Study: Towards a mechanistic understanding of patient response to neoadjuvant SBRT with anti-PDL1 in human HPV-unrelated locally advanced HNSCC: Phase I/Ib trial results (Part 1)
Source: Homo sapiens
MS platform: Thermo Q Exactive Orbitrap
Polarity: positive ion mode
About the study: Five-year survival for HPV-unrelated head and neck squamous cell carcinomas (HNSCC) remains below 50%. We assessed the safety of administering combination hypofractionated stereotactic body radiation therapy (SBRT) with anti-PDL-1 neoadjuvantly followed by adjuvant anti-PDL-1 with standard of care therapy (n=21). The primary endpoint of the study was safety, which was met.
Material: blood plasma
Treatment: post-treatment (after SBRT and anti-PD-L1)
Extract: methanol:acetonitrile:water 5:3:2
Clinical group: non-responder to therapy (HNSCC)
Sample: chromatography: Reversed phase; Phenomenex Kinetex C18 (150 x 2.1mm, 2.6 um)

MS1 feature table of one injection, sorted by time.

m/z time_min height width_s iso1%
84.058 0.71 1.1e5 5 -
288.003 0.71 1.0e5 5 -
311.035 0.71 8.4e4 4 -
332.029 0.71 7.2e4 4 -
329.030 0.71 5.9e4 4 -
116.995 0.71 4.1e4 4 -
147.044 0.71 3.6e4 2 -
130.123 0.71 3.5e4 28 -
221.113 0.71 2.4e5 4 -
187.071 0.71 2.2e5 4 -
385.980 0.71 7.8e4 4 -
96.045 0.71 7.5e4 38 -
243.038 0.71 5.8e4 4 -
203.102 0.71 5.7e4 4 -
201.087 0.71 4.5e4 3 -
128.062 0.71 3.4e4 28 -
137.096 0.72 3.3e4 26 -
244.014 0.72 2.7e4 3 -
668.176 0.72 2.6e4 5 -
219.097 0.72 2.5e5 6 -
301.100 0.72 1.8e5 6 -
262.139 0.72 8.0e4 3 -
520.139 0.72 3.1e4 20 -
129.091 0.72 2.8e4 6 -
368.006 0.72 2.5e4 3 -
121.101 0.72 2.5e4 7 -
201.984 0.73 2.7e5 5 -
162.076 0.73 2.3e5 7 -
263.123 0.73 1.9e5 4 -
359.957 0.73 1.8e5 4 -
156.984 0.73 1.6e5 10 -
206.121 0.73 1.6e5 5 -
160.060 0.73 1.1e5 6 -
317.056 0.73 1.1e5 5 -
81.018 0.73 9.9e4 9 -
198.010 0.73 9.2e4 4 -
337.996 0.73 7.6e4 10 -
373.160 0.73 6.5e4 4 -
182.104 0.73 6.2e4 3 -
286.103 0.73 6.0e4 4 -
120.012 0.73 5.7e4 3 -
100.989 0.73 5.6e4 4 -
150.038 0.73 5.5e4 4 -
75.045 0.73 5.3e4 6 -
169.061 0.73 4.5e4 4 -
180.069 0.73 4.2e4 3 -
89.072 0.73 3.4e4 8 -
612.161 0.73 3.2e4 22 -
172.206 0.73 2.7e4 5 -
321.985 0.73 2.7e4 3 -
138.043 0.73 2.5e4 1 -
200.091 0.73 2.4e4 7 -
108.081 0.73 2.3e4 3 -
90.092 0.74 1.3e5 43 -
154.086 0.74 1.1e5 36 -
361.953 0.74 1.1e5 5 -
446.120 0.74 6.0e4 43 -
234.108 0.74 5.9e4 3 -
153.021 0.74 5.7e4 4 -
451.203 0.74 3.8e4 3 -
279.990 0.74 3.6e4 3 -
85.040 0.74 3.3e4 8 -
372.101 0.74 2.0e5 52 -
183.101 0.74 3.6e4 32 -
235.133 0.74 3.0e4 4 -
314.095 0.75 2.8e5 3 -
165.031 0.75 1.9e5 40 -
84.056 0.75 1.7e5 42 -
179.106 0.75 3.0e4 5 -
269.247 0.75 2.4e4 5 -
211.133 0.75 2.3e4 3 -
292.113 0.75 1.2e5 3 -
419.177 0.75 7.7e4 5 -
195.102 0.75 3.2e4 25 -
138.091 0.75 2.9e4 5 -
521.136 0.75 2.4e4 3 -
185.153 0.76 2.6e4 5 -
145.041 0.76 2.2e4 3 -
215.066 0.78 1.3e5 6 -
129.055 0.79 1.5e5 18 -
203.081 0.79 3.7e4 5 -
713.066 0.79 3.0e4 2 -
183.996 0.79 2.6e4 2 -
133.049 0.79 2.5e4 2 -
71.050 0.79 2.3e4 2 -
129.102 0.79 2.0e4 4 -
81.034 0.79 1.8e4 2 -
187.133 0.79 2.8e4 7 -
149.027 0.80 5.0e4 7 -
170.958 0.80 3.5e4 7 -
192.032 0.80 3.2e4 5 -
379.990 0.80 2.8e4 6 -
181.999 0.80 2.8e4 3 -
179.040 0.80 2.7e4 2 -
95.086 0.81 6.1e4 36 -
133.968 0.81 6.0e4 5 -
168.960 0.81 5.3e4 8 -
97.534 0.81 3.8e4 9 -
117.102 0.81 8.1e4 10 -
231.061 0.81 7.7e4 4 -
